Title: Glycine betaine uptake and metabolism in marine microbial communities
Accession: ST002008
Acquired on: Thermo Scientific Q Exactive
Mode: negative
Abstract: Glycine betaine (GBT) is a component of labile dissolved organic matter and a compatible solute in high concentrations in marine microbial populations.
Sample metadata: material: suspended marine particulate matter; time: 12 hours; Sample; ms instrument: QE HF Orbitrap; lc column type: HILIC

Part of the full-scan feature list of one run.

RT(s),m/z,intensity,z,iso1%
1047,147.067,7.1e5,-,-
1047,98.024,7.1e5,-,-
1047,107.024,6.9e5,-,-
1047,93.008,6.3e5,-,-
1047,187.062,6.3e5,-,-
1047,110.035,6.0e5,-,-
1047,177.077,5.6e5,-,-
1047,149.046,5.5e5,-,-
1047,202.073,5.5e5,-,-
1047,161.046,5.2e5,-,-
1047,160.051,5.2e5,-,-
1047,172.062,5.1e5,-,-
1047,65.997,4.9e5,-,-
1047,121.040,4.7e5,-,-
1047,97.039,4.6e5,-,-
1047,138.066,4.5e5,-,-
1047,144.056,4.4e5,-,-
1047,190.073,4.3e5,-,-
1047,119.024,4.3e5,-,-
1047,198.078,4.1e5,-,-
1047,114.018,4.1e5,-,-
1047,183.067,4.0e5,-,-
1047,137.035,3.9e5,-,-
1047,201.078,3.9e5,-,-
1047,173.082,3.7e5,-,-
1047,184.062,3.6e5,-,-
1047,134.071,3.6e5,-,-
1047,108.055,3.2e5,-,-
1047,203.093,3.2e5,-,-
1047,76.003,3.1e5,-,-
1047,135.055,3.1e5,-,-
1047,67.029,2.9e5,-,-
1047,174.066,2.9e5,-,-
1047,89.013,2.7e5,-,-
1047,165.077,2.6e5,-,-
1047,94.029,2.6e5,-,-
1047,123.019,2.5e5,-,-
1047,139.050,2.5e5,-,-
1047,156.056,2.3e5,-,-
1047,204.089,2.3e5,-,-
1047,104.024,2.1e5,-,-
1047,96.008,2.1e5,-,-
1047,135.030,2.0e5,-,-
1047,120.019,2.0e5,-,-
1047,188.057,2.0e5,-,-
1047,205.073,1.9e5,-,-
1047,164.082,1.8e5,-,-
1047,94.003,1.7e5,-,-
1047,243.100,1.6e5,-,-
1047,117.019,1.5e5,-,-
1047,60.869,7.1e5,-,-
1047,140.045,2.3e5,-,-
1048,60.974,1.4e5,-,-
1049,61.005,2.1e5,-,-
1049,123.901,1.4e5,-,-
1049,134.981,9.3e4,-,-
1050,166.053,1.2e5,-,-
1050,239.105,1.2e5,-,-
1055,61.027,2.2e5,-,-
1055,61.009,1.8e5,-,-
1055,165.018,1.2e5,-,-
1056,85.028,1.1e5,-,-
1057,60.978,1.2e5,-,-
1057,256.890,1.1e5,-,-
1057,239.105,7.9e4,-,-
1058,105.935,1.0e5,-,-
1059,166.053,1.3e5,-,-
1060,256.911,1.5e5,-,-
1060,128.034,1.0e5,-,-
1061,60.869,7.8e5,-,-
1061,129.029,1.3e5,-,-
1062,88.003,1.5e5,-,-
1063,60.979,2.6e5,-,-
1063,129.091,1.4e5,-,-
1063,89.023,1.0e5,-,-
1063,61.016,8.4e5,-,-
1063,190.073,2.8e5,-,-
1063,137.045,1.8e5,-,-
1063,183.067,1.6e5,-,-
1063,151.050,1.5e5,-,-
1064,81.045,9.9e5,-,-
1064,110.035,9.7e5,-,-
1064,108.019,9.5e5,-,-
1064,124.050,9.3e5,-,-
1064,123.055,8.4e5,-,-
1064,111.055,8.3e5,-,-
1064,175.062,7.9e5,-,-
1064,159.067,7.7e5,-,-
1064,65.997,7.6e5,-,-
1064,149.046,7.4e5,-,-
1064,98.023,6.7e5,-,-
1064,97.039,6.5e5,-,-
1064,90.008,6.2e5,-,-
1064,162.066,6.0e5,-,-
1064,99.019,5.8e5,-,-
1064,125.034,5.8e5,-,-
1064,138.066,5.6e5,-,-
1064,93.008,5.3e5,-,-
1064,111.019,5.2e5,-,-
1064,187.062,5.2e5,-,-
1064,177.077,4.9e5,-,-
1064,137.035,4.4e5,-,-
1064,116.024,4.3e5,-,-
1064,202.073,4.0e5,-,-
1064,166.061,3.9e5,-,-
1064,84.019,3.8e5,-,-
1064,140.045,3.6e5,-,-
1064,119.024,3.6e5,-,-
1064,76.003,3.3e5,-,-
1064,134.071,3.3e5,-,-
1064,164.046,3.3e5,-,-
1064,76.987,3.2e5,-,-
1064,133.040,3.2e5,-,-
1064,173.046,3.2e5,-,-
1064,104.024,3.1e5,-,-
1064,123.019,2.9e5,-,-
1064,135.030,2.8e5,-,-
1064,98.035,2.8e5,-,-
1064,127.050,2.7e5,-,-
1064,100.039,2.5e5,-,-
1064,96.008,2.4e5,-,-
1064,112.039,2.3e5,-,-
1064,117.019,2.3e5,-,-
1064,94.029,2.2e5,-,-
1064,135.066,2.2e5,-,-
1064,158.046,2.1e5,-,-
1064,79.029,2.0e5,-,-
1064,154.061,1.9e5,-,-
1064,185.082,1.9e5,-,-
1064,72.992,1.9e5,-,-
1064,174.078,1.8e5,-,-
1064,110.023,1.7e5,-,-
1064,119.060,1.4e5,-,-
1064,218.104,1.1e5,-,-
1064,199.073,1.0e5,-,-
1065,256.946,9.6e4,-,-
1066,206.952,1.8e5,-,-
1066,214.933,1.0e5,-,-
1067,152.046,4.0e5,-,-
1067,69.008,3.8e5,-,-
1067,67.029,3.6e5,-,-
1067,161.046,3.6e5,-,-
1067,150.030,2.8e5,-,-
1067,178.061,2.6e5,-,-
1067,120.019,2.4e5,-,-
1067,101.034,1.5e5,-,-
1068,107.024,9.1e5,-,-
1068,133.051,7.9e5,-,-
1068,107.043,6.9e5,-,-
1068,121.040,6.2e5,-,-
1068,186.078,5.8e5,-,-
1068,147.067,4.7e5,-,-
1068,172.062,4.4e5,-,-
1068,146.035,3.5e5,-,-
1068,146.071,3.3e5,-,-
1068,138.030,3.0e5,-,-
1068,165.077,2.9e5,-,-
1068,200.094,2.8e5,-,-
1068,113.034,2.7e5,-,-
1068,191.057,2.6e5,-,-
1068,108.055,2.3e5,-,-
1068,135.055,2.1e5,-,-
1068,230.104,2.0e5,-,-
1068,147.030,2.0e5,-,-
1068,115.014,2.0e5,-,-
1068,139.050,1.9e5,-,-
1068,243.100,1.8e5,-,-
1068,100.003,1.5e5,-,-
1068,219.088,1.5e5,-,-
1068,222.914,1.0e5,-,-
1069,171.138,1.4e5,-,-
1071,60.869,5.3e5,-,-
1071,203.928,1.2e5,-,-
1072,61.003,3.1e5,-,-
1073,80.010,1.4e5,-,-
1073,227.797,1.2e5,-,-
1074,265.910,1.1e5,-,-
1075,61.027,3.0e5,-,-
1075,92.049,1.7e5,-,-
1076,210.078,2.5e5,-,-
1076,119.060,1.7e5,-,-
1076,114.935,1.7e5,-,-
1077,63.999,1.5e5,-,-
1078,61.017,4.7e5,-,-
1078,253.903,1.3e5,-,-
1078,174.077,9.6e4,-,-
1079,213.073,1.4e5,-,-
1079,129.029,1.0e5,-,-
1080,101.034,9.4e4,-,-
1080,94.992,1.6e5,-,-
1081,190.974,1.6e5,-,-
1083,90.008,8.5e5,-,-
1083,162.066,6.7e5,-,-
1083,160.051,4.7e5,-,-
1083,177.077,4.7e5,-,-
1083,144.056,4.4e5,-,-
1083,146.035,3.9e5,-,-
1083,174.066,3.8e5,-,-
1083,119.024,3.6e5,-,-
1083,89.013,3.3e5,-,-
1083,205.073,3.0e5,-,-
1083,228.089,2.3e5,-,-
1083,61.009,1.8e5,-,-
1083,191.057,1.8e5,-,-
1083,225.089,1.5e5,-,-
1083,178.061,1.5e5,-,-
1083,115.029,1.3e5,-,-
1083,160.062,1.3e5,-,-
1083,100.003,1.0e5,-,-
1084,61.027,2.6e5,-,-
1085,60.869,6.8e5,-,-
1087,171.138,1.5e5,-,-
1088,339.904,1.6e5,-,-
1089,66.008,4.5e5,-,-
1089,116.024,1.4e5,-,-
1090,68.013,9.0e5,-,-
1090,112.998,1.5e5,-,-
1090,150.030,7.4e4,-,-
1092,61.017,5.5e5,-,-
1092,80.010,8.9e4,-,-
1092,256.911,8.5e4,-,-
1093,60.982,7.2e5,-,-
1093,166.053,1.6e5,-,-
1094,227.802,2.0e5,-,-
1094,101.023,1.1e5,-,-
1094,214.933,1.0e5,-,-
1095,190.974,1.3e5,-,-
1095,76.969,1.2e5,-,-
1095,201.078,1.2e5,-,-
1095,184.062,1.1e5,-,-
1095,164.045,1.1e5,-,-
1096,141.000,1.0e5,-,-
1096,304.920,7.9e4,-,-
1097,134.981,1.2e5,-,-
1099,123.901,1.2e5,-,-
1101,60.869,5.2e5,-,-
1102,214.080,1.6e5,-,-
1103,117.018,1.2e5,-,-
1104,110.043,1.6e5,-,-
1105,156.942,3.2e5,-,-
1105,165.018,1.6e5,-,-
1105,61.009,1.5e5,-,-
1106,108.019,4.6e5,-,-
1106,138.019,1.5e5,-,-
1106,203.928,1.4e5,-,-
1106,133.059,1.3e5,-,-
1107,60.967,9.5e5,-,-
1107,61.027,2.7e5,-,-
1107,232.924,1.1e5,-,-
1108,61.017,5.7e5,-,-
1108,65.997,3.0e5,-,-
1108,69.008,2.2e5,-,-
1108,76.987,2.2e5,-,-
1108,123.019,1.1e5,-,-
1109,61.004,3.4e5,-,-
1111,61.002,6.6e5,-,-
1113,140.045,2.1e5,-,-
1113,84.008,1.9e5,-,-
1113,139.050,1.8e5,-,-
1113,158.046,1.3e5,-,-
1115,191.093,1.5e5,-,-
1116,134.981,1.4e5,-,-
1116,101.034,1.3e5,-,-
1117,339.904,1.1e5,-,-
1118,166.061,1.8e5,-,-
1118,193.072,1.6e5,-,-
1118,191.057,1.1e5,-,-
1119,108.019,4.2e5,-,-
1119,61.017,4.2e5,-,-
1119,177.077,2.8e5,-,-
1119,256.947,1.1e5,-,-
1120,203.093,1.5e5,-,-
1120,253.902,1.4e5,-,-
1121,338.896,9.5e4,-,-
1122,236.915,1.1e5,-,-
1125,255.233,5.6e5,-,-
1125,283.264,4.6e5,-,-
1125,179.056,1.5e5,-,-
1125,200.094,1.4e5,-,-
1125,88.039,1.1e5,-,-
1125,133.984,1.1e5,-,-
1127,121.051,9.4e5,-,-
1127,157.051,9.1e5,-,-
1127,171.067,8.4e5,-,-
1127,130.040,8.0e5,-,-
1127,159.067,7.9e5,-,-
1127,150.066,7.3e5,-,-
1127,175.062,7.2e5,-,-
1127,133.051,6.9e5,-,-
1127,60.869,5.9e5,-,-
1127,90.009,5.8e5,-,-
1127,186.078,5.8e5,-,-
1127,162.066,5.6e5,-,-
1127,160.051,5.1e5,-,-
1127,189.077,4.7e5,-,-
1127,172.062,4.5e5,-,-
1127,116.024,4.4e5,-,-
1127,198.078,4.4e5,-,-
1127,187.062,4.4e5,-,-
1127,149.046,4.2e5,-,-
1127,133.040,4.1e5,-,-
1127,138.066,3.9e5,-,-
1127,119.024,3.9e5,-,-
1127,125.034,3.8e5,-,-
1127,173.046,3.5e5,-,-
1127,137.035,3.4e5,-,-
1127,135.055,3.4e5,-,-
1127,190.073,3.4e5,-,-
1127,161.046,3.3e5,-,-
1127,164.046,3.2e5,-,-
1127,146.035,3.1e5,-,-
1127,111.019,3.0e5,-,-
1127,89.013,2.9e5,-,-
1127,146.071,2.9e5,-,-
1127,201.078,2.9e5,-,-
1127,96.055,2.6e5,-,-
1127,178.061,2.5e5,-,-
1127,228.089,2.4e5,-,-
1127,120.019,2.3e5,-,-
1127,191.057,2.3e5,-,-
1127,216.089,2.2e5,-,-
1127,184.062,2.2e5,-,-
1127,210.078,2.2e5,-,-
1127,152.046,2.1e5,-,-
1127,150.030,2.1e5,-,-
1127,134.071,2.1e5,-,-
1127,193.072,2.0e5,-,-
1127,174.066,1.9e5,-,-
1127,188.057,1.8e5,-,-
1127,256.911,1.8e5,-,-
1127,205.072,1.8e5,-,-
1127,140.045,1.8e5,-,-
1127,60.978,1.7e5,-,-
1127,94.029,1.7e5,-,-
1127,161.082,1.6e5,-,-
1127,183.067,1.6e5,-,-
1127,117.018,1.6e5,-,-
1127,112.039,1.4e5,-,-
1127,204.089,1.3e5,-,-
1127,138.030,1.3e5,-,-
1127,239.105,1.2e5,-,-
1127,162.078,1.2e5,-,-
1127,172.051,1.0e5,-,-
1128,61.005,2.2e5,-,-
1128,174.078,9.8e4,-,-
1129,61.027,2.8e5,-,-
1129,94.003,1.3e5,-,-
1130,124.050,5.1e5,-,-
1130,97.039,3.9e5,-,-
1130,114.018,3.1e5,-,-
1130,127.050,2.2e5,-,-
1130,265.910,1.9e5,-,-
1130,110.043,1.7e5,-,-
1130,98.035,1.6e5,-,-
1130,101.034,1.3e5,-,-
1131,92.024,8.6e5,-,-
1131,61.017,6.1e5,-,-
1131,107.024,5.7e5,-,-
1131,82.040,5.4e5,-,-
1131,108.019,5.3e5,-,-
1131,95.024,4.8e5,-,-
1131,110.035,4.3e5,-,-
1132,128.034,1.1e5,-,-
1135,61.001,9.8e5,-,-
1137,210.059,2.6e5,-,-
1137,60.957,2.6e5,-,-
1137,244.903,2.0e5,-,-
1137,206.952,2.0e5,-,-
1138,256.946,1.2e5,-,-
1138,210.078,1.1e5,-,-
1139,177.077,3.0e5,-,-
1139,123.019,2.0e5,-,-
1139,190.974,1.1e5,-,-
1139,133.059,1.0e5,-,-
1139,129.029,9.6e4,-,-
1140,61.027,3.0e5,-,-
1141,201.077,1.4e5,-,-
1142,123.901,1.2e5,-,-
1143,173.104,1.8e5,-,-
1145,213.073,1.7e5,-,-
1147,214.933,1.4e5,-,-
1149,89.023,1.6e5,-,-
1149,134.981,1.2e5,-,-
1150,107.043,4.1e5,-,-
1150,150.030,2.3e5,-,-
1150,108.038,2.2e5,-,-
1150,96.008,2.1e5,-,-
1150,174.066,1.9e5,-,-
1150,161.082,1.4e5,-,-
1150,178.061,9.3e4,-,-
1152,101.023,1.5e5,-,-
1152,80.010,1.5e5,-,-
1153,157.011,1.3e5,-,-
1154,135.944,1.7e5,-,-
1155,214.933,1.2e5,-,-
1155,128.034,1.0e5,-,-
1156,187.062,4.8e5,-,-
1156,146.071,2.5e5,-,-
1156,210.078,1.9e5,-,-
1156,185.082,1.9e5,-,-
